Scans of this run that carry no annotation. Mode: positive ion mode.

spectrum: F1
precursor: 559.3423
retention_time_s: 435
Mz: [70.0669, 71.0702, 72.0825, 84.0463, 84.0826, 86.0983, 110.0733, 116.0727, 120.0829, 127.0888, 129.1044, 136.0779, 155.0839, 169.1363, 183.1521, 203.1058, 211.1474, 217.1369, 229.1581, 230.1169, 244.1327, 245.1167]
I: [100, 4, 10, 3, 8, 16, 9, 6, 7, 4, 7, 8, 5, 3, 7, 6, 4, 5, 17, 3, 4, 11]

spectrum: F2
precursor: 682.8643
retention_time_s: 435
Mz: [70.0669, 71.0703, 72.0826, 84.0463, 84.0827, 86.0984, 110.0734, 120.0830, 129.1045, 136.0780, 183.1523, 197.1317, 203.1060, 211.1476, 217.1371, 226.1222, 227.1064, 229.1583, 230.1171, 244.1329, 245.1172, 245.1320]
I: [100, 4, 8, 3, 7, 14, 6, 8, 8, 8, 5, 3, 9, 3, 10, 4, 4, 7, 4, 6, 26, 4]

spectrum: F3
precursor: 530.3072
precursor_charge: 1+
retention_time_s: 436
Mz: [70.0670, 71.0703, 72.0826, 84.0827, 86.0984, 110.0734, 116.0728, 120.0830, 129.1045, 136.0780, 155.0841, 183.1523, 203.1060, 211.1476, 217.1371, 223.1589, 229.1583, 230.1171, 244.1329, 245.1171, 245.1323, 251.1541]
I: [100, 5, 11, 8, 19, 19, 9, 10, 10, 10, 6, 10, 10, 8, 8, 7, 37, 6, 8, 22, 5, 9]

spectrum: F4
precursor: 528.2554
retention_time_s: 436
Mz: [70.0669, 71.0702, 72.0825, 84.0827, 86.0983, 110.0733, 116.0727, 120.0829, 127.0888, 129.1044, 136.0779, 155.0840, 183.1522, 203.1058, 211.1474, 217.1369, 229.1581, 244.1326, 245.1169]
I: [100, 4, 10, 8, 18, 13, 6, 7, 4, 7, 7, 4, 6, 5, 4, 4, 17, 3, 10]

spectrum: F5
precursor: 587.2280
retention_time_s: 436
Mz: [70.0669, 71.0702, 72.0825, 84.0826, 86.0982, 110.0732, 116.0726, 120.0828, 127.0887, 129.1043, 136.0778, 155.0839, 169.1361, 183.1521, 203.1057, 211.1473, 217.1368, 229.1580, 230.1169, 244.1326, 245.1168, 245.1316]
I: [100, 4, 10, 9, 16, 11, 6, 9, 5, 9, 8, 6, 4, 8, 8, 6, 7, 17, 5, 5, 17, 4]

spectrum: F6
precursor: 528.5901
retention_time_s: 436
Mz: [70.0668, 71.0702, 72.0825, 84.0826, 86.0982, 110.0732, 116.0726, 120.0828, 127.0886, 129.1043, 136.0778, 155.0838, 169.1361, 183.1520, 203.1057, 211.1472, 217.1367, 229.1579, 230.1168, 244.1325, 245.1167, 251.1537]
I: [100, 4, 11, 8, 18, 14, 7, 8, 4, 8, 8, 5, 3, 7, 6, 5, 6, 22, 4, 4, 13, 3]

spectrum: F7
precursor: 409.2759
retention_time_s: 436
Mz: [70.0668, 71.0701, 72.0824, 84.0826, 86.0982, 110.0732, 116.0725, 120.0827, 129.1042, 136.0777, 155.0838, 183.1519, 203.1056, 211.1471, 217.1366, 229.1578, 230.1167, 230.1614, 244.1324, 245.1167, 245.1319, 251.1536]
I: [100, 4, 14, 8, 26, 12, 12, 10, 9, 6, 4, 10, 5, 8, 5, 43, 5, 5, 5, 9, 4, 5]

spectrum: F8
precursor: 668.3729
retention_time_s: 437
Mz: [70.0669, 71.0702, 72.0825, 84.0827, 86.0983, 110.0734, 120.0829, 129.1045, 136.0779, 183.1522, 197.1316, 203.1059, 217.1370, 226.1221, 227.1063, 229.1582, 230.1171, 244.1328, 244.1692, 245.1169, 245.1320, 411.1931]
I: [100, 5, 8, 8, 16, 7, 8, 8, 8, 6, 3, 12, 9, 3, 4, 8, 5, 5, 4, 17, 4, 4]

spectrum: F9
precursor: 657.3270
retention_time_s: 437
Mz: [70.0669, 71.0703, 72.0826, 84.0827, 86.0983, 110.0734, 116.0728, 120.0830, 129.1045, 136.0780, 183.1523, 197.1318, 203.1060, 211.1476, 217.1371, 229.1583, 230.1171, 244.1329, 244.1693, 245.1171, 245.1321, 411.1933]
I: [100, 4, 9, 8, 16, 11, 4, 7, 8, 9, 9, 4, 14, 6, 9, 10, 5, 6, 4, 21, 4, 4]

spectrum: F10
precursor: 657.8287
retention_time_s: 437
Mz: [70.0669, 71.0702, 72.0825, 84.0827, 86.0983, 110.0733, 116.0727, 120.0829, 129.1044, 136.0779, 183.1522, 197.1317, 203.1059, 211.1475, 217.1369, 229.1582, 230.1170, 244.1328, 244.1691, 245.1169, 245.1320, 411.1932]
I: [100, 4, 8, 8, 16, 11, 4, 8, 8, 9, 9, 4, 14, 5, 9, 10, 4, 5, 4, 19, 4, 4]

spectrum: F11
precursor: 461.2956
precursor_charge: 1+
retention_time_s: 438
Mz: [70.0668, 71.0701, 72.0824, 84.0461, 84.0825, 86.0982, 110.0731, 116.0725, 120.0827, 129.1042, 136.0777, 155.0837, 183.1519, 203.1055, 211.1471, 215.1420, 217.1366, 229.1577, 230.1166, 230.1613, 244.1323, 245.1165]
I: [100, 4, 13, 4, 8, 24, 11, 9, 9, 8, 8, 5, 10, 6, 7, 4, 5, 33, 5, 4, 4, 9]

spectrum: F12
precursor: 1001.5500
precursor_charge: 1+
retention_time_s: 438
Mz: [70.0671, 72.0828, 84.0829, 86.0985, 110.0736, 120.0833, 129.1048, 136.0783, 155.0844, 169.1368, 183.1526, 197.1322, 203.1064, 211.1480, 217.1375, 226.1227, 229.1588, 230.1176, 244.1335, 245.1177, 337.2293, 411.1946]
I: [100, 9, 14, 21, 10, 14, 12, 19, 13, 11, 17, 12, 17, 9, 9, 14, 33, 10, 11, 13, 10, 12]

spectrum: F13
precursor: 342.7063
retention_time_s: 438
Mz: [70.0669, 71.0702, 72.0825, 84.0463, 84.0827, 86.0983, 110.0733, 116.0727, 120.0829, 129.1044, 136.0779, 183.1522, 203.1058, 211.1474, 215.1424, 217.1369, 229.1581, 230.1170, 230.1617, 244.1327, 245.1168, 251.1539]
I: [100, 4, 17, 4, 7, 27, 7, 14, 10, 8, 5, 5, 4, 5, 4, 4, 39, 6, 4, 4, 6, 3]

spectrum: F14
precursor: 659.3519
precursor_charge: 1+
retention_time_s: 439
Mz: [70.0670, 71.0704, 72.0827, 84.0828, 86.0984, 110.0735, 116.0729, 120.0831, 129.1046, 136.0781, 183.1525, 197.1320, 203.1062, 211.1478, 217.1373, 226.1223, 229.1586, 230.1174, 244.1330, 244.1696, 245.1173, 411.1936]
I: [100, 4, 8, 7, 15, 9, 4, 7, 7, 10, 7, 4, 17, 4, 8, 3, 10, 5, 5, 4, 14, 5]

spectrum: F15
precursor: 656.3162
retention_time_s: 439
Mz: [70.0669, 71.0702, 72.0825, 84.0827, 86.0983, 110.0733, 116.0727, 120.0829, 129.1044, 136.0779, 183.1522, 197.1316, 203.1059, 211.1474, 217.1369, 226.1219, 229.1582, 230.1170, 244.1326, 244.1691, 245.1169, 411.1931]
I: [100, 4, 9, 7, 16, 10, 4, 8, 8, 11, 8, 4, 18, 5, 8, 4, 11, 6, 5, 4, 16, 6]

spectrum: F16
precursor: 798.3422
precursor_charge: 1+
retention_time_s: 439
Mz: [70.0670, 71.0703, 72.0826, 84.0827, 86.0984, 88.0413, 110.0734, 120.0830, 129.1046, 136.0780, 183.1523, 197.1318, 203.1061, 217.1371, 225.1270, 226.1220, 229.1584, 244.1332, 244.1694, 245.1172, 340.1553, 411.1935]
I: [100, 4, 7, 7, 12, 4, 5, 7, 7, 18, 5, 9, 28, 6, 6, 5, 5, 4, 7, 4, 6, 9]

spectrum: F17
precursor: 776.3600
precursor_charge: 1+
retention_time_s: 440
Mz: [70.0670, 72.0827, 84.0828, 86.0984, 110.0735, 120.0831, 129.1046, 136.0781, 183.1525, 197.1320, 203.1062, 215.1428, 217.1373, 225.1272, 226.1221, 229.1586, 230.1174, 243.1381, 244.1327, 244.1696, 340.1557, 411.1941]
I: [100, 6, 7, 18, 7, 7, 9, 18, 5, 10, 36, 5, 8, 8, 5, 7, 11, 7, 5, 9, 10, 16]

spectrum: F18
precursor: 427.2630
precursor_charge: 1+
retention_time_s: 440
Mz: [70.0668, 71.0701, 72.0824, 84.0461, 84.0825, 86.0981, 110.0731, 116.0725, 120.0826, 129.1042, 136.0776, 155.0836, 183.1518, 203.1054, 211.1470, 215.1419, 217.1365, 229.1576, 230.1165, 230.1613, 244.1321, 245.1163]
I: [100, 4, 14, 4, 8, 27, 9, 11, 19, 10, 8, 4, 9, 13, 6, 4, 4, 36, 7, 4, 4, 6]

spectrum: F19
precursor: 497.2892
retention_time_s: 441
Mz: [70.0669, 71.0702, 72.0826, 84.0463, 84.0827, 86.0983, 110.0734, 116.0727, 120.0829, 127.0888, 129.1044, 136.0779, 155.0840, 183.1522, 203.1058, 211.1474, 229.1581, 230.1169, 245.1167, 411.1904]
I: [100, 4, 11, 3, 6, 23, 8, 7, 7, 3, 6, 8, 3, 6, 13, 3, 19, 7, 4, 5]

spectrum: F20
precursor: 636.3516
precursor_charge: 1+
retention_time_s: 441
Mz: [70.0668, 71.0701, 72.0824, 84.0825, 86.0982, 110.0732, 120.0827, 129.1042, 136.0777, 183.1519, 197.1313, 203.1055, 215.1420, 217.1366, 225.1265, 229.1578, 230.1167, 243.1372, 244.1319, 245.1165, 340.1545, 411.1924]
I: [100, 4, 9, 6, 20, 8, 7, 7, 16, 7, 5, 39, 5, 6, 5, 15, 18, 9, 6, 9, 9, 12]

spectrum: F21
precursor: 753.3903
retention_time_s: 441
Mz: [70.0669, 71.0702, 72.0825, 84.0826, 86.0983, 88.0412, 110.0733, 120.0829, 129.1044, 136.0779, 197.1316, 203.1058, 215.1423, 217.1368, 225.1267, 229.1581, 230.1169, 243.1375, 245.1168, 340.1549, 383.1977, 411.1928]
I: [100, 4, 5, 5, 23, 5, 5, 5, 5, 20, 9, 41, 7, 4, 8, 6, 14, 11, 6, 11, 4, 14]

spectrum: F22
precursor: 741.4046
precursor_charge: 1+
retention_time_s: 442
Mz: [70.0668, 71.0702, 72.0825, 84.0826, 86.0982, 88.0411, 110.0733, 120.0828, 129.1043, 136.0778, 197.1315, 203.1057, 215.1422, 217.1367, 225.1266, 229.1580, 230.1169, 243.1373, 245.1166, 340.1547, 356.2226, 411.1926]
I: [100, 4, 6, 4, 29, 4, 4, 5, 5, 17, 8, 37, 8, 4, 7, 5, 20, 15, 6, 10, 5, 12]

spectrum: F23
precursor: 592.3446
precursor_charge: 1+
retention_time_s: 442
Mz: [70.0668, 72.0824, 84.0825, 86.0981, 110.0731, 116.0725, 120.0827, 127.0885, 129.1042, 136.0776, 155.0837, 169.1359, 183.1518, 197.1313, 203.1055, 215.1419, 229.1577, 230.1166, 243.1370, 245.1163, 340.1542, 411.1919]
I: [100, 10, 6, 22, 6, 5, 7, 5, 6, 13, 5, 5, 5, 5, 29, 5, 18, 24, 12, 5, 6, 8]

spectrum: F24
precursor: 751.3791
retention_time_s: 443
Mz: [70.0668, 71.0701, 72.0824, 84.0826, 86.0982, 88.0411, 120.0828, 129.1043, 136.0777, 197.1314, 203.1056, 213.0901, 215.1421, 217.1366, 225.1265, 229.1579, 230.1167, 243.1372, 245.1165, 340.1545, 356.2224, 411.1924]
I: [100, 4, 6, 4, 38, 4, 5, 4, 16, 8, 33, 3, 13, 4, 7, 5, 32, 23, 5, 9, 7, 11]

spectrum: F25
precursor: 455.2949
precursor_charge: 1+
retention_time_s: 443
Mz: [70.0668, 71.0701, 72.0824, 84.0461, 84.0825, 86.0981, 110.0731, 116.0725, 120.0827, 129.1042, 136.0776, 155.0837, 169.1359, 183.1518, 197.1313, 203.1055, 211.1470, 215.1419, 229.1577, 230.1165, 243.1370, 356.2218]
I: [100, 5, 12, 4, 6, 37, 6, 9, 10, 6, 8, 4, 6, 12, 6, 16, 7, 7, 30, 32, 12, 5]

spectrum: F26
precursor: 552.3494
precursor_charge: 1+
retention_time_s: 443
Mz: [70.0668, 71.0701, 72.0823, 84.0825, 86.0981, 110.0731, 116.0725, 120.0827, 129.1042, 136.0776, 155.0836, 169.1359, 183.1518, 197.1312, 203.1054, 215.1419, 229.1577, 230.1165, 243.1370, 245.1162, 356.2219, 411.1916]
I: [100, 4, 10, 5, 21, 4, 6, 6, 5, 10, 4, 7, 7, 6, 18, 5, 20, 32, 14, 4, 5, 3]

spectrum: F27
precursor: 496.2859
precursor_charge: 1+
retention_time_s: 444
Mz: [70.0668, 72.0824, 84.0825, 86.0982, 110.0732, 116.0725, 120.0827, 129.1042, 136.0777, 155.0837, 169.1360, 183.1519, 197.1313, 203.1056, 211.1471, 215.1420, 229.1578, 230.1167, 243.1371, 245.1164, 356.2223, 411.1925]
I: [100, 10, 5, 33, 8, 10, 7, 6, 8, 5, 7, 14, 7, 15, 10, 6, 32, 33, 14, 5, 6, 5]

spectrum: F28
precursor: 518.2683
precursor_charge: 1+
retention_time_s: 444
Mz: [70.0668, 71.0701, 72.0824, 84.0825, 86.0981, 110.0731, 116.0725, 120.0827, 127.0885, 129.1042, 136.0777, 155.0837, 169.1360, 183.1518, 197.1313, 203.1055, 215.1420, 217.1365, 229.1577, 230.1166, 243.1370, 245.1164]
I: [100, 4, 10, 5, 25, 6, 7, 7, 4, 5, 9, 5, 9, 9, 7, 13, 6, 4, 28, 23, 11, 4]

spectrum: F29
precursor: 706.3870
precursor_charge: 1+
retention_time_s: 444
Mz: [70.0669, 71.0703, 72.0826, 84.0827, 86.0983, 110.0734, 120.0829, 129.1045, 136.0780, 183.1522, 197.1317, 203.1059, 215.1424, 217.1370, 229.1582, 230.1171, 243.1376, 245.1169, 340.1546, 356.2227, 411.1924]
I: [100, 4, 7, 5, 31, 4, 6, 5, 11, 3, 4, 19, 7, 4, 5, 24, 15, 5, 4, 5, 6]

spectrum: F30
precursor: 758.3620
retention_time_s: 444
Mz: [70.0669, 71.0702, 72.0825, 84.0826, 86.0983, 120.0829, 129.1044, 136.0779, 183.1521, 197.1316, 203.1058, 215.1423, 217.1368, 225.1268, 229.1581, 230.1169, 243.1375, 244.1690, 245.1167, 340.1549, 356.2228, 411.1930]
I: [100, 5, 6, 4, 32, 5, 5, 12, 4, 7, 25, 12, 6, 5, 8, 29, 21, 5, 5, 7, 6, 9]

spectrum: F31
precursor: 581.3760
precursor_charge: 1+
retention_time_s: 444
Mz: [70.0668, 71.0701, 72.0824, 84.0825, 86.0981, 110.0731, 116.0725, 120.0827, 127.0885, 129.1042, 136.0776, 155.0837, 169.1359, 183.1518, 197.1313, 203.1055, 215.1420, 217.1365, 229.1577, 230.1166, 243.1370, 245.1164]
I: [100, 4, 10, 6, 20, 5, 6, 7, 5, 5, 8, 6, 9, 6, 7, 12, 4, 4, 21, 18, 8, 4]

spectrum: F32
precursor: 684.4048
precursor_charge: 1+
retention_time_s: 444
Mz: [70.0671, 72.0827, 84.0829, 86.0985, 110.0736, 120.0832, 129.1048, 136.0782, 183.1526, 203.1064, 215.1430, 217.1375, 229.1588, 230.1176, 243.1383, 244.1328, 244.1698, 245.1176, 340.1558, 344.1875, 356.2242, 411.1946]
I: [100, 7, 6, 21, 5, 7, 7, 10, 7, 19, 6, 9, 13, 23, 13, 8, 7, 11, 5, 5, 5, 7]

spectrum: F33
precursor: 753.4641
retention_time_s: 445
Mz: [70.0669, 72.0825, 84.0826, 86.0983, 112.0890, 120.0829, 129.1044, 136.0779, 155.0840, 169.1111, 183.1522, 197.1316, 203.1059, 215.1424, 217.1369, 229.1582, 230.1170, 243.1376, 244.1322, 244.1691, 245.1168, 411.1932]
I: [100, 6, 5, 20, 5, 6, 5, 9, 4, 7, 5, 5, 15, 6, 6, 12, 13, 10, 5, 5, 5, 5]

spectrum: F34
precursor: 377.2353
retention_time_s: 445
Mz: [70.0668, 71.0701, 72.0824, 84.0825, 86.0981, 116.0725, 120.0827, 183.1518, 211.1469, 229.1576, 230.1164]
I: [100, 4, 8, 3, 19, 7, 6, 8, 5, 18, 3]

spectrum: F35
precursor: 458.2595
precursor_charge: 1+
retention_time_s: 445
Mz: [70.0669, 71.0702, 72.0825, 86.0983, 110.0733, 112.0890, 116.0727, 120.0829, 129.1044, 136.0779, 155.0839, 157.1109, 169.1111, 169.1362, 183.1521, 197.1064, 197.1315, 211.1473, 229.1581, 351.2072, 430.2612, 458.2561]
I: [100, 4, 7, 25, 4, 6, 9, 6, 4, 4, 6, 4, 7, 4, 18, 6, 4, 13, 19, 6, 11, 8]

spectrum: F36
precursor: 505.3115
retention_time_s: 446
Mz: [70.0669, 71.0702, 72.0825, 86.0983, 112.0889, 116.0726, 120.0828, 127.0887, 136.0778, 155.0839, 157.1108, 169.1110, 169.1361, 183.1521, 197.1064, 197.1314, 211.1473, 217.1368, 229.1580, 351.2072, 430.2614, 458.2565]
I: [100, 4, 6, 19, 7, 7, 6, 5, 5, 6, 4, 8, 4, 13, 6, 4, 8, 4, 19, 4, 9, 5]

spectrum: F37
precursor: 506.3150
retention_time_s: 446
Mz: [70.0668, 71.0701, 72.0824, 84.0826, 86.0982, 112.0889, 116.0726, 120.0828, 136.0778, 155.0838, 157.1108, 169.1110, 169.1360, 183.1520, 197.1063, 211.1472, 229.1578]
I: [100, 4, 5, 3, 18, 4, 6, 4, 3, 3, 3, 7, 4, 15, 4, 6, 15]

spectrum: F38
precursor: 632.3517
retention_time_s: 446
Mz: [70.0668, 72.0824, 84.0825, 86.0982, 110.0732, 112.0888, 120.0827, 127.0886, 129.1042, 136.0777, 155.0837, 157.1107, 169.1109, 169.1359, 183.1519, 197.1062, 197.1312, 215.1421, 217.1366, 229.1578, 244.1324, 244.1687]
I: [100, 8, 5, 16, 5, 8, 8, 5, 6, 6, 8, 5, 11, 8, 7, 9, 6, 6, 7, 20, 8, 5]

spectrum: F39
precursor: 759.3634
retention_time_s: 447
Mz: [70.0668, 71.0702, 72.0825, 84.0826, 86.0982, 112.0889, 115.0886, 120.0828, 127.0887, 129.1043, 136.0778, 154.0998, 155.0838, 157.1108, 169.1110, 183.1520, 197.1063, 217.1367, 229.1580, 244.1326, 244.1689, 686.4060]
I: [100, 5, 4, 4, 8, 17, 4, 6, 6, 4, 3, 3, 10, 6, 22, 4, 13, 7, 18, 4, 4, 3]

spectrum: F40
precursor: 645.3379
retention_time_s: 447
Mz: [70.0668, 71.0701, 72.0825, 84.0826, 86.0982, 110.0732, 112.0889, 120.0828, 127.0886, 129.1043, 136.0778, 155.0838, 157.1108, 169.1110, 169.1360, 183.1520, 197.1063, 197.1313, 215.1422, 217.1368, 229.1579, 244.1325]
I: [100, 4, 7, 5, 16, 6, 9, 8, 5, 5, 5, 8, 5, 11, 6, 6, 9, 4, 4, 7, 18, 7]

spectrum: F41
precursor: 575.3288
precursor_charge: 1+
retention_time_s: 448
Mz: [70.0669, 71.0702, 72.0825, 84.0826, 86.0983, 110.0733, 116.0727, 120.0829, 127.0887, 129.1044, 136.0779, 155.0839, 169.1111, 169.1362, 183.1521, 197.1064, 197.1315, 215.1422, 217.1367, 229.1580, 244.1325]
I: [100, 5, 8, 5, 17, 3, 4, 7, 5, 4, 6, 6, 3, 5, 4, 3, 3, 3, 3, 17, 4]

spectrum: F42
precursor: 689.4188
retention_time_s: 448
Mz: [70.0668, 71.0701, 72.0824, 84.0825, 86.0982, 104.0547, 110.0732, 112.0888, 120.0827, 127.0886, 129.1043, 136.0777, 155.0838, 157.1107, 169.1109, 183.1519, 197.1062, 217.1367, 229.1579, 244.1325, 244.1688, 245.1320]
I: [100, 4, 5, 5, 14, 4, 4, 13, 7, 5, 5, 4, 10, 7, 20, 6, 14, 10, 21, 4, 5, 4]

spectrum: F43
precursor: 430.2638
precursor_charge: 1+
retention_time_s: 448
Mz: [70.0668, 71.0701, 72.0824, 84.0825, 86.0982, 112.0888, 116.0725, 120.0827, 127.0886, 136.0777, 155.0837, 157.1107, 169.1108, 183.1519, 197.1061, 211.1470, 217.1365, 229.1577]
I: [100, 4, 7, 3, 17, 7, 6, 7, 4, 3, 5, 8, 13, 10, 11, 4, 4, 20]

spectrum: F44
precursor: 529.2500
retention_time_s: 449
Mz: [60.0573, 70.0668, 71.0701, 72.0824, 86.0982, 112.0889, 115.0886, 120.0828, 127.0886, 136.0778, 140.0839, 154.0998, 155.0838, 157.1107, 169.1109, 183.1519, 197.1062, 217.1366, 229.1578]
I: [3, 100, 4, 4, 8, 11, 3, 5, 7, 4, 3, 4, 7, 8, 20, 3, 11, 5, 15]

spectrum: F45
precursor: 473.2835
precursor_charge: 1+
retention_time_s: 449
Mz: [60.0573, 70.0668, 71.0701, 72.0824, 84.0826, 86.0982, 112.0889, 115.0886, 116.0726, 120.0828, 127.0886, 136.0778, 140.0839, 154.0998, 155.0838, 157.1107, 169.1109, 183.1519, 197.1062, 211.1471, 217.1366, 229.1578]
I: [3, 100, 4, 5, 3, 15, 9, 3, 4, 6, 5, 4, 3, 3, 7, 9, 17, 8, 12, 4, 5, 25]

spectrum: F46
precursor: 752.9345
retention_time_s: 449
Mz: [70.0669, 71.0702, 72.0825, 84.0826, 86.0983, 112.0889, 115.0886, 120.0828, 127.0887, 129.1043, 154.0999, 155.0839, 157.1108, 169.1110, 183.1520, 197.1064, 217.1368, 229.1580, 244.1690, 686.4066]
I: [100, 5, 3, 4, 7, 16, 3, 6, 6, 4, 4, 10, 6, 22, 4, 13, 8, 18, 5, 3]

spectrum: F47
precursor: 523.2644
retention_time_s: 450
Mz: [60.0573, 70.0668, 71.0701, 72.0824, 86.0982, 112.0889, 115.0886, 120.0828, 127.0886, 136.0778, 140.0839, 154.0998, 155.0838, 157.1108, 169.1109, 183.1520, 197.1063, 217.1367, 229.1578]
I: [3, 100, 5, 4, 9, 10, 3, 5, 6, 6, 3, 3, 7, 8, 18, 3, 11, 5, 25]

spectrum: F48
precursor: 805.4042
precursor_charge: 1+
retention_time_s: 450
Mz: [70.0670, 71.0703, 72.0826, 84.0827, 86.0984, 110.0734, 120.0830, 129.1045, 136.0780, 147.1153, 155.0841, 169.1364, 183.1523, 217.1371, 226.1222, 226.1586, 227.1063, 229.1583, 244.1332, 244.1694, 344.1868, 730.3698]
I: [100, 5, 6, 8, 9, 3, 7, 9, 5, 5, 4, 3, 5, 11, 5, 4, 5, 8, 4, 14, 5, 3]

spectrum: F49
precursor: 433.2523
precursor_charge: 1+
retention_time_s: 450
Mz: [70.0668, 71.0701, 72.0824, 84.0825, 86.0982, 112.0888, 116.0725, 120.0827, 127.0886, 136.0777, 155.0837, 157.1107, 169.1108, 183.1518, 197.1061, 217.1365, 229.1576, 230.1612]
I: [100, 4, 6, 3, 16, 5, 4, 6, 3, 7, 5, 7, 10, 6, 8, 3, 52, 6]

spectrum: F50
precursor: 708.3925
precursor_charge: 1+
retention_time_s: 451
Mz: [70.0668, 71.0701, 72.0825, 84.0826, 86.0982, 110.0732, 112.0889, 115.0886, 120.0828, 127.0887, 129.1043, 136.0778, 155.0838, 157.1108, 169.1109, 183.1520, 197.1063, 217.1367, 229.1579, 244.1326, 244.1689, 245.1321]
I: [100, 4, 5, 5, 9, 3, 13, 4, 7, 5, 5, 4, 10, 7, 20, 5, 14, 10, 24, 3, 7, 4]

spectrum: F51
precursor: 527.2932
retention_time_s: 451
Mz: [70.0668, 71.0701, 72.0824, 86.0983, 112.0890, 120.0829, 127.0887, 136.0778, 155.0839, 157.1109, 169.1110, 183.1521, 197.1064, 217.1367, 229.1579, 230.1615]
I: [100, 4, 3, 9, 7, 4, 4, 8, 3, 5, 14, 3, 8, 4, 33, 4]

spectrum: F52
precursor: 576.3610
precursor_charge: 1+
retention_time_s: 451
Mz: [70.0667, 71.0700, 72.0823, 86.0981, 120.0827, 136.0776, 183.1518, 229.1576, 230.1612]
I: [100, 4, 4, 14, 4, 14, 4, 40, 4]

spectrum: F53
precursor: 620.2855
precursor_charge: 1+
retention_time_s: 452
Mz: [70.0668, 71.0702, 72.0825, 84.0462, 84.0826, 86.0982, 110.0732, 112.0889, 120.0828, 129.1043, 136.0778, 155.0838, 157.1108, 169.1109, 183.1520, 197.1063, 211.1472, 217.1367, 229.1579, 244.1326, 244.1689, 245.1321]
I: [100, 4, 9, 3, 6, 13, 5, 7, 9, 7, 5, 7, 5, 9, 7, 8, 3, 8, 24, 4, 7, 3]

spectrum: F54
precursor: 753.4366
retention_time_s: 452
Mz: [70.0669, 71.0702, 72.0825, 84.0826, 86.0983, 110.0733, 112.0889, 115.0886, 120.0828, 127.0887, 129.1044, 155.0839, 157.1109, 169.1110, 183.1521, 197.1064, 217.1368, 229.1580, 244.1690, 686.4070]
I: [100, 4, 4, 4, 7, 3, 14, 4, 7, 5, 4, 9, 5, 20, 4, 11, 8, 22, 6, 8]

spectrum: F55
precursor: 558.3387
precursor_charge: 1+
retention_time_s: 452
Mz: [70.0668, 71.0700, 72.0823, 86.0981, 120.0827, 136.0777, 183.1518, 229.1576, 230.1612, 249.1628]
I: [100, 5, 4, 13, 4, 13, 4, 42, 5, 3]

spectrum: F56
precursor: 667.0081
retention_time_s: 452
Mz: [70.0668, 71.0702, 72.0825, 84.0826, 86.0982, 110.0732, 112.0889, 115.0886, 120.0828, 127.0886, 129.1043, 136.0778, 155.0838, 157.1108, 169.1110, 183.1520, 197.1063, 217.1367, 229.1580, 244.1327, 244.1689, 245.1321]
I: [100, 4, 6, 6, 11, 4, 10, 4, 8, 4, 6, 4, 8, 6, 14, 6, 11, 9, 23, 4, 8, 4]

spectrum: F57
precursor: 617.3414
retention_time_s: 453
Mz: [70.0669, 71.0702, 72.0825, 84.0462, 84.0826, 86.0982, 110.0733, 112.0889, 115.0886, 116.0726, 120.0828, 129.1043, 136.0778, 155.0839, 157.1108, 169.1110, 183.1521, 197.1063, 217.1368, 229.1580, 244.1327, 244.1689]
I: [100, 4, 9, 4, 7, 14, 5, 5, 3, 4, 9, 7, 5, 6, 4, 7, 6, 6, 7, 17, 4, 7]

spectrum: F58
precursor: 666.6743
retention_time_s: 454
Mz: [70.0668, 71.0701, 72.0824, 84.0826, 86.0982, 110.0732, 112.0889, 115.0886, 120.0828, 127.0886, 129.1043, 136.0778, 155.0838, 157.1108, 169.1109, 183.1520, 197.1063, 217.1367, 229.1579, 244.1326, 244.1689, 245.1321]
I: [100, 4, 7, 6, 11, 4, 9, 4, 9, 4, 7, 4, 9, 6, 14, 7, 11, 11, 21, 5, 10, 4]

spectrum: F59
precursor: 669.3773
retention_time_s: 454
Mz: [70.0669, 71.0702, 72.0825, 84.0462, 84.0826, 86.0983, 110.0733, 112.0889, 115.0886, 120.0828, 127.0887, 129.1044, 136.0778, 155.0839, 157.1108, 169.1110, 183.1521, 197.1064, 217.1368, 229.1580, 244.1327, 244.1690]
I: [100, 4, 7, 3, 6, 10, 4, 9, 3, 8, 4, 6, 4, 8, 5, 12, 5, 9, 9, 17, 4, 8]

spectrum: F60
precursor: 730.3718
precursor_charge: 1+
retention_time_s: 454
Mz: [70.0671, 71.0704, 72.0827, 84.0828, 86.0985, 110.0736, 112.0892, 115.0889, 120.0832, 127.0890, 129.1047, 155.0843, 157.1112, 169.1115, 183.1526, 197.1069, 217.1373, 229.1586, 244.1334, 244.1697, 686.4083, 687.4112]
I: [100, 4, 5, 4, 7, 3, 13, 4, 7, 5, 5, 8, 5, 17, 4, 11, 8, 15, 3, 6, 15, 6]

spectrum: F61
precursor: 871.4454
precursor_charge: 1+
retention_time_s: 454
Mz: [70.0670, 72.0827, 84.0464, 84.0828, 86.0984, 101.0731, 110.0735, 115.0889, 120.0831, 129.1047, 136.0781, 155.0842, 169.1366, 183.1525, 197.1320, 217.1373, 226.1225, 229.1586, 244.1333, 527.2911, 545.2443, 686.4096]
I: [100, 11, 6, 7, 19, 7, 6, 7, 14, 10, 12, 9, 8, 12, 7, 8, 13, 12, 12, 10, 6, 11]

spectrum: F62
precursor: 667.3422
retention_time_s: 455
Mz: [70.0668, 71.0702, 72.0825, 84.0826, 86.0982, 110.0732, 112.0889, 115.0886, 120.0828, 127.0887, 129.1043, 136.0778, 155.0838, 157.1108, 169.1109, 183.1520, 197.1063, 217.1367, 229.1579, 244.1327, 244.1689, 245.1321]
I: [100, 4, 7, 7, 11, 4, 9, 4, 9, 4, 8, 4, 8, 5, 13, 6, 10, 11, 18, 5, 11, 4]

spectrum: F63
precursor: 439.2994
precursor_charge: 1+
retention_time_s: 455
Mz: [70.0668, 71.0702, 72.0825, 84.0826, 86.0982, 112.0889, 116.0726, 120.0828, 127.0886, 129.1043, 136.0778, 155.0838, 157.1108, 169.1109, 183.1520, 197.1063, 211.1472, 217.1367, 229.1579, 230.1615, 430.2614, 431.2645]
I: [100, 5, 12, 5, 20, 12, 8, 11, 7, 5, 5, 14, 10, 15, 7, 14, 6, 8, 43, 5, 30, 7]

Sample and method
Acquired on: Q Exactive
Preparation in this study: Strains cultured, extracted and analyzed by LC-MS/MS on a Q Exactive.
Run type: pooled QC
Title: Tiny Earth JGI strains Batch 1
Keywords: Tiny Earth, JGI, Antibiotic Discovery
Repository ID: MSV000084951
